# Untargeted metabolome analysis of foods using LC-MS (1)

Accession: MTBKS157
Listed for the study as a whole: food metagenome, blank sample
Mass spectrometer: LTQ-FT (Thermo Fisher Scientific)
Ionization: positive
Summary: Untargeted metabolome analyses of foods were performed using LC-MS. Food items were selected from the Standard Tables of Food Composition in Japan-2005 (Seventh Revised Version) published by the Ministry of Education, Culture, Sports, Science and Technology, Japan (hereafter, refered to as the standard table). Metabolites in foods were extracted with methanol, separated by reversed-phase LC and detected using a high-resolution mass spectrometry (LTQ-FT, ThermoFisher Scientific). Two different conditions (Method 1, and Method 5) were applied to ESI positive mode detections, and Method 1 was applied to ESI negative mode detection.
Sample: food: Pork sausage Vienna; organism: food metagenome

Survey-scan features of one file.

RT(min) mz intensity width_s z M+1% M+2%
26.42 750.202 2.5e4 43 - - -
26.42 1120.605 1.8e4 36 - - -
26.42 1124.107 1.8e4 35 - - -
26.42 748.640 1.8e4 35 - - -
26.42 207.113 1.7e4 18 - - -
26.42 1122.353 1.5e4 36 - - -
26.42 481.132 1.5e4 34 - - -
26.45 964.822 3.0e4 33 - - -
26.45 962.240 2.8e4 33 - - -
26.45 614.738 2.7e4 36 - - -
26.45 562.950 2.6e4 38 - - -
26.45 517.715 2.5e4 33 - - -
26.45 967.417 2.4e4 33 - - -
26.45 747.084 2.3e4 33 - - -
26.45 959.672 2.3e4 33 - - -
26.45 519.210 2.1e4 34 1 30 -
26.45 560.319 2.1e4 31 - - -
26.45 675.748 2.1e4 31 - - -
26.45 612.644 2.1e4 36 - - -
26.45 562.070 2.1e4 34 - - -
26.45 516.970 2.0e4 33 - - -
26.45 561.193 1.9e4 39 - - -
26.45 673.217 1.9e4 33 - - -
26.45 465.253 1.9e4 45 - - -
26.45 677.020 1.9e4 36 - - -
26.45 563.833 1.5e4 33 - - -
26.45 847.065 1.5e4 39 - - -
26.48 385.196 4.5e4 24 1 23 -
26.51 166.086 7.4e4 28 1 16 -
26.51 556.362 1.9e4 31 - - -
26.51 207.113 1.5e4 14 - - -
26.96 295.128 1.5e4 19 1 19 -
27.13 608.092 2.1e4 19 2 87 -
27.16 486.676 1.7e4 12 - - -
27.20 608.343 2.6e4 19 2 40 -
27.23 486.876 1.5e4 19 - - -
27.92 220.117 2.6e4 16 - - -
27.92 220.117 1.6e4 16 - - -
28.07 461.210 3.9e4 22 1 22 -
28.07 220.118 3.4e4 11 1 12 -
28.22 384.115 1.6e4 17 1 18 -
28.57 608.349 1.9e4 10 - - -
28.71 551.559 1.5e4 8 - - -
28.78 569.318 3.8e4 10 - - -
28.78 569.067 2.8e4 10 2 84 -
28.78 551.308 2.0e4 12 2 65 -
28.81 232.154 1.9e4 37 - - -
28.87 366.111 2.1e4 18 - - -
28.93 232.154 1.5e4 20 - - -
29.31 455.196 1.6e4 14 2 46 -
29.83 247.129 4.2e4 14 - - -
29.86 247.127 2.0e4 13 1 25 -
29.92 261.144 3.4e4 20 1 6 -
29.95 229.154 2.1e4 31 1 10 -
29.97 291.101 3.2e4 20 1 11 -
30.07 229.155 2.4e4 22 1 12 -
30.12 911.509 4.0e4 20 1 54 11
30.45 291.145 2.2e4 23 1 17 -
30.57 232.153 5.4e4 19 1 25 -
30.70 869.454 1.5e4 11 - - -
30.95 513.530 1.5e4 10 - - -
31.02 291.100 5.9e4 12 1 9 -
31.05 472.276 1.5e4 12 - - -
31.15 837.189 1.7e4 28 1 22 -
31.25 548.301 1.9e4 26 2 50 -
31.35 621.357 4.4e4 12 - - -
31.35 745.425 1.7e4 14 - - -
31.35 745.622 1.5e4 13 - - -
31.39 621.190 3.1e4 12 3 67 -
31.39 691.890 2.4e4 26 2 50 -
31.39 621.692 1.6e4 13 - - -
31.39 745.218 1.5e4 14 - - -
31.39 745.228 1.5e4 14 - - -
31.42 691.638 1.9e4 16 2 133 -
31.42 837.441 1.6e4 18 - - -
31.46 229.154 4.3e4 20 1 15 -
31.49 229.154 2.3e4 28 1 12 -
31.62 1001.248 2.6e4 28 2 98 -
31.65 448.257 1.7e4 10 3 59 -
31.65 515.012 1.5e4 10 2 52 -
31.69 684.387 1.5e4 22 - - -
31.75 652.859 9.1e4 30 - - -
31.82 719.900 6.0e4 30 1 30 -
31.82 576.122 5.4e4 24 - - -
31.82 959.867 1.5e4 24 3 92 -
31.85 576.323 8.5e4 18 - - -
31.89 576.523 7.7e4 20 - - -
31.92 720.401 8.1e4 30 1 7 -
31.92 720.904 2.4e4 12 - - -
31.95 576.724 3.5e4 30 - - -
31.95 576.924 1.8e4 18 - - -
31.99 738.260 2.8e4 14 1 27 -
32.13 298.097 1.7e4 10 - - -
32.13 606.852 1.5e4 12 3 58 -
32.16 727.820 1.6e4 12 - - -
32.19 547.512 6.1e4 28 - - -
32.19 719.902 2.4e4 8 - - -
32.19 912.517 2.4e4 24 - - -
32.23 547.713 5.1e4 28 - - -
32.23 547.311 4.1e4 31 1 11 -
32.23 720.152 3.8e4 12 - - -
32.23 911.515 3.1e4 24 3 148 -
32.26 672.873 1.8e4 12 - - -
32.26 684.366 1.7e4 20 - - -
32.29 548.114 1.8e4 22 - - -
32.29 658.356 1.5e4 47 1 38 -
32.33 547.913 3.3e4 28 - - -
32.36 828.088 2.4e4 14 - - -
32.36 723.703 1.6e4 10 - - -
32.39 205.097 2.1e4 34 1 18 -
32.39 710.076 2.0e4 8 - - -
32.39 205.096 1.7e4 14 1 22 -
32.39 828.423 1.6e4 14 - - -
32.42 709.936 1.5e4 14 - - -
32.50 205.097 2.9e4 18 - - -
32.50 577.051 1.7e4 9 - - -
32.53 673.393 2.5e4 10 - - -
32.53 577.338 1.7e4 15 - - -
32.53 577.481 1.6e4 13 - - -
32.53 673.561 1.6e4 10 - - -
32.53 505.171 1.6e4 13 - - -
32.57 577.195 2.6e4 10 - - -
32.60 733.391 1.8e4 12 3 133 -
32.70 723.704 8.4e4 35 1 6 -
32.70 1084.050 5.3e4 35 - - -
32.70 672.875 3.3e4 22 1 34 -
32.70 276.180 2.3e4 18 1 18 -
32.70 630.348 2.3e4 61 2 75 -
32.73 547.512 1.9e4 16 - - -
32.80 786.164 2.4e4 22 1 39 -
32.80 673.376 2.2e4 29 2 50 -
32.83 237.123 1.9e4 18 - - -
32.83 728.709 1.5e4 20 3 129 -
32.87 1084.552 6.3e4 35 1 24 -
32.87 728.374 1.9e4 34 3 81 -
32.90 1085.053 3.8e4 39 - - -
32.90 291.101 2.9e4 25 - - -
32.90 724.371 1.7e4 27 - - -
32.97 599.331 2.2e4 13 - - -
32.97 599.531 1.7e4 15 - - -
32.97 599.131 1.5e4 15 - - -
33.01 205.097 2.2e4 17 - - -
33.08 727.707 2.5e4 28 3 114 -
33.08 281.113 1.6e4 8 - - -
33.20 684.389 1.7e4 34 - - -
33.24 281.113 3.6e4 17 1 15 -
33.28 843.093 2.8e4 830 - - -
33.28 562.070 2.4e4 355 - - -
33.28 675.747 2.3e4 709 - - -
33.28 677.018 2.0e4 735 - - -
33.28 206.099 1.6e4 14 - - -
33.31 750.201 2.7e4 787 - - -
33.31 517.715 2.5e4 791 - - -
33.31 747.086 2.1e4 822 - - -
33.31 1124.107 2.0e4 725 - - -
33.31 516.972 1.9e4 347 - - -
33.31 553.534 1.8e4 9 - - -
33.31 295.129 1.8e4 15 - - -
33.31 553.333 1.5e4 10 - - -
33.31 613.689 1.5e4 329 - - -
33.34 231.170 6.1e4 19 1 15 -
33.34 409.187 4.5e4 17 1 24 -
33.37 964.821 3.1e4 708 - - -
33.37 231.169 2.9e4 21 1 19 -
33.40 519.210 2.5e4 347 - - -
33.40 967.415 2.4e4 753 - - -
33.40 602.941 1.7e4 11 - - -
33.40 631.615 1.6e4 8 - - -
33.46 561.989 2.5e4 10 3 90 -
33.46 524.303 2.2e4 16 - - -
33.49 524.504 2.4e4 14 - - -
33.49 524.102 1.7e4 14 - - -
33.49 654.876 1.5e4 26 2 99 -
33.56 560.730 1.9e4 11 2 56 -
33.56 655.126 1.8e4 24 - - -
33.60 291.101 6.2e4 12 1 9 -
33.60 544.298 1.5e4 17 1 40 -
33.70 756.412 9.0e4 36 1 20 -
33.70 602.606 2.6e4 10 3 77 -
33.74 755.912 5.8e4 38 1 39 -
33.77 341.270 1.7e4 14 1 31 -
33.77 564.309 1.7e4 12 3 139 -
33.77 791.431 1.5e4 31 2 97 -
33.81 541.100 2.0e4 12 - - -
33.84 541.301 1.5e4 16 - - -
33.91 622.271 1.6e4 16 - - -
33.91 637.347 1.6e4 12 - - -
33.94 637.146 1.9e4 12 - - -
34.01 551.635 4.0e4 35 3 89 -
34.04 656.563 1.6e4 14 2 59 -
34.11 699.176 2.0e4 8 - - -
34.11 698.974 1.5e4 12 - - -
34.14 608.778 2.2e4 10 2 53 -
34.25 551.970 1.7e4 11 - - -
34.36 547.610 2.0e4 13 3 66 -
34.36 540.031 1.6e4 11 - - -
34.39 538.530 1.7e4 13 2 90 -
34.42 852.439 2.9e4 13 3 120 -
34.42 538.781 1.7e4 13 - - -
34.53 927.706 2.2e4 28 2 71 -
34.57 919.117 2.0e4 13 - - -
34.57 854.933 1.5e4 33 - - -
34.60 787.815 1.9e4 8 - - -
34.64 611.786 3.6e4 8 - - -
34.64 612.072 3.2e4 11 - - -
34.64 713.748 3.2e4 17 2 50 -
34.64 671.693 3.2e4 21 3 71 -
34.64 535.563 3.1e4 8 - - -
34.64 713.582 2.5e4 10 3 167 -
34.64 714.079 1.8e4 13 - - -
34.64 838.358 1.8e4 13 - - -
34.67 611.929 3.4e4 15 - - -
34.67 1007.540 1.9e4 23 2 65 -
34.67 612.215 1.9e4 15 - - -
34.67 612.644 1.9e4 809 - - -
34.67 688.146 1.6e4 22 - - -
34.71 535.688 2.0e4 15 - - -
34.74 623.352 3.8e4 16 3 88 -
34.74 671.694 2.5e4 12 3 92 -
34.74 713.742 2.0e4 18 - - -
34.74 295.129 1.8e4 16 - - -
34.78 1007.038 1.7e4 29 - - -
34.90 609.324 2.6e4 32 1 42 -
34.93 500.296 2.1e4 17 3 79 -
35.00 457.182 2.0e4 16 - - -
35.25 295.129 4.6e4 9 1 15 -
35.25 565.906 1.5e4 9 - - -
35.28 683.288 1.4e4 13 1 30 -
35.32 894.908 1.6e4 14 - - -
35.36 783.418 1.9e4 14 - - -
35.40 895.052 2.0e4 11 - - -
35.40 783.171 2.0e4 14 2 82 -
35.40 783.293 1.7e4 11 - - -
35.40 696.263 1.6e4 11 3 71 -
35.40 626.736 1.5e4 9 - - -
35.44 895.193 2.0e4 16 - - -
35.55 795.395 1.9e4 12 2 60 -
35.55 1014.280 1.7e4 27 2 77 -
35.66 824.679 2.1e4 9 - - -
35.66 559.824 1.6e4 9 - - -
35.70 1001.484 2.6e4 11 - - -
35.70 1001.819 1.5e4 13 - - -
35.77 1000.159 1.6e4 15 2 60 -
35.81 857.708 1.9e4 18 - - -
35.81 999.992 1.5e4 13 - - -
35.85 857.567 1.6e4 15 - - -
35.85 808.825 1.5e4 15 - - -
35.88 521.299 1.7e4 13 - - -
35.88 631.014 1.6e4 13 3 74 -
35.92 521.049 1.9e4 11 2 52 -
35.92 808.967 1.7e4 15 - - -
35.92 732.377 1.5e4 17 - - -
35.96 246.170 3.8e4 15 1 15 -
35.96 726.743 2.8e4 16 3 108 -
36.00 545.559 5.9e4 11 - - -
36.00 545.309 4.9e4 11 2 74 -
36.00 542.027 1.7e4 11 - - -
36.00 541.776 1.5e4 11 2 66 -
36.07 836.953 1.7e4 26 - - -
36.07 784.088 1.6e4 22 3 71 -
36.11 872.609 2.0e4 15 - - -
36.11 1017.873 1.7e4 13 3 159 -
36.11 873.036 1.7e4 19 - - -
36.14 872.896 2.8e4 8 - - -
36.14 872.752 2.5e4 13 - - -
36.21 477.301 3.6e4 17 3 58 -
36.24 627.133 2.9e4 10 - - -
36.24 783.163 1.6e4 10 2 111 -
36.27 626.933 3.4e4 9 - - -
36.27 631.104 2.9e4 11 - - -
36.27 630.854 2.2e4 11 2 68 -
36.27 505.085 2.1e4 9 - - -
36.27 740.394 1.6e4 9 - - -
36.27 504.885 1.5e4 9 - - -
36.31 320.124 2.2e4 17 - - -
36.31 568.818 1.6e4 9 2 41 -
36.35 608.822 1.7e4 11 - - -
36.35 633.837 1.7e4 9 2 80 -
36.35 608.571 1.6e4 13 - - -
36.38 265.154 4.5e4 15 - - -
36.38 849.961 1.5e4 41 2 69 -
36.42 975.524 1.5e4 22 2 92 -
36.42 942.007 1.5e4 39 - - -
36.46 850.211 1.5e4 46 - - -
36.49 941.757 1.5e4 30 2 73 -
36.53 586.074 1.9e4 9 2 98 -
36.53 601.905 1.6e4 9 - - -
36.53 355.285 1.5e4 11 - - -
36.57 586.325 2.5e4 11 - - -
36.64 872.960 1.8e4 21 2 100 -
36.64 952.517 1.6e4 41 2 58 -
36.68 948.261 7.2e4 38 2 87 -
36.68 948.010 4.4e4 38 2 171 -
36.71 952.764 1.7e4 25 - - -
36.75 422.552 1.6e4 8 - - -
36.78 320.124 8.2e4 16 1 17 -
36.78 952.769 1.9e4 16 - - -
36.81 245.185 3.2e4 17 - - -
36.84 520.803 2.2e4 17 2 43 -
36.84 525.963 1.6e4 12 3 53 -
36.88 553.917 1.7e4 10 - - -
36.92 245.186 4.3e4 13 1 14 -
36.92 591.801 2.9e4 9 - - -
36.92 553.717 2.6e4 25 - - -
36.92 591.551 2.1e4 13 2 86 -
36.92 880.413 1.4e4 17 - - -
36.95 905.411 2.2e4 13 1 38 -
36.95 691.894 1.5e4 19 2 45 -
36.99 553.517 1.8e4 21 - - -
37.02 553.918 2.1e4 13 - - -
37.02 595.166 1.8e4 13 - - -
37.13 582.969 3.1e4 12 3 86 -
37.38 706.411 1.9e4 11 - - -
37.38 679.639 1.8e4 11 - - -
37.38 758.327 1.5e4 11 - - -
37.42 679.390 1.8e4 12 2 45 -
37.45 377.460 5.0e4 8 2 24 -
37.48 502.945 4.9e4 12 3 88 -
37.48 603.492 2.1e4 15 3 86 -
37.48 724.390 1.6e4 15 - - -
37.48 723.988 1.5e4 17 - - -
37.51 377.711 3.5e4 12 - - -
37.51 724.191 1.8e4 15 - - -
37.62 710.876 1.9e4 13 - - -
37.62 763.562 1.5e4 29 3 71 -
37.66 610.082 2.0e4 11 2 94 -
37.66 610.332 1.9e4 13 2 45 -
37.66 737.821 1.8e4 11 - - -
37.69 671.021 1.5e4 11 - - -
37.73 751.562 1.6e4 8 1 25 -
37.73 510.075 1.5e4 8 - - -
37.76 527.534 7.1e4 10 - - -
37.76 527.284 6.0e4 12 2 66 -
37.76 637.093 3.9e4 10 - - -
37.76 636.842 3.3e4 13 2 71 -
37.76 545.937 2.1e4 8 - - -
37.79 509.876 3.3e4 8 - - -
37.79 532.772 2.7e4 12 2 37 -
37.79 670.929 1.7e4 8 - - -
37.79 827.775 1.6e4 12 - - -
37.83 576.798 7.7e4 11 - - -
37.83 576.547 5.1e4 13 2 103 -
37.83 461.439 1.7e4 8 - - -
37.83 577.300 1.7e4 13 - - -
37.83 768.393 1.7e4 11 3 96 -
37.83 510.276 1.7e4 8 - - -
38.02 815.928 4.4e4 11 2 59 -
38.02 815.678 2.5e4 11 1 57 -
38.05 816.178 4.2e4 11 - - -
38.09 517.523 1.9e4 11 2 64 -
38.09 778.424 1.6e4 13 - - -
38.09 644.014 1.5e4 15 - - -
38.13 506.784 2.8e4 15 2 55 -
38.13 517.774 2.0e4 11 2 44 -
38.19 684.045 3.4e4 10 3 103 -
38.23 730.395 2.0e4 11 3 81 -
38.26 377.145 6.8e4 15 1 15 -
38.26 579.620 3.3e4 13 3 96 -
38.30 1016.470 1.5e4 70 - - -
38.34 816.424 1.8e4 14 - - -
38.49 908.745 4.1e4 13 3 141 -
38.53 799.093 1.5e4 13 - - -
38.57 631.349 3.4e4 13 2 52 -
38.60 814.895 3.4e4 11 - - -
38.60 814.644 1.5e4 15 2 155 -
38.63 510.329 3.9e4 15 1 25 -
38.63 826.614 3.1e4 15 - - -
38.63 826.812 2.5e4 15 - - -
38.63 689.013 1.8e4 13 3 97 -
38.63 824.210 1.6e4 13 - - -
38.63 655.496 1.6e4 8 - - -
38.67 826.814 3.9e4 13 - - -
38.67 827.015 2.7e4 13 - - -
38.67 827.216 2.6e4 10 - - -
38.67 789.598 2.3e4 11 - - -
38.67 688.845 1.6e4 8 3 190 -
38.67 826.411 1.6e4 10 1 70 -
38.70 789.198 5.6e4 13 - - -
38.70 788.998 4.4e4 13 1 21 -
38.70 789.399 3.8e4 11 - - -
38.70 657.666 2.7e4 11 3 89 -
38.70 788.796 2.5e4 13 1 50 -
38.74 657.832 2.8e4 13 3 68 -
38.74 791.997 1.9e4 9 - - -
38.74 809.409 1.5e4 15 - - -
38.78 662.501 2.2e4 11 - - -
38.81 794.799 2.7e4 13 - - -
38.81 794.599 2.1e4 15 - - -
38.85 596.008 1.7e4 11 - - -
38.85 794.398 1.5e4 13 - - -
38.92 843.622 2.0e4 11 - - -
38.92 843.823 1.7e4 11 - - -
38.96 356.186 4.6e4 17 1 24 -
38.96 846.426 3.8e4 11 1 29 -
38.96 721.891 2.5e4 13 2 66 -
38.96 797.545 2.3e4 15 - - -
38.96 911.335 2.3e4 23 - - -
38.96 501.954 2.3e4 13 - - -
38.96 909.332 2.1e4 15 - - -
38.96 705.522 1.9e4 15 3 119 -
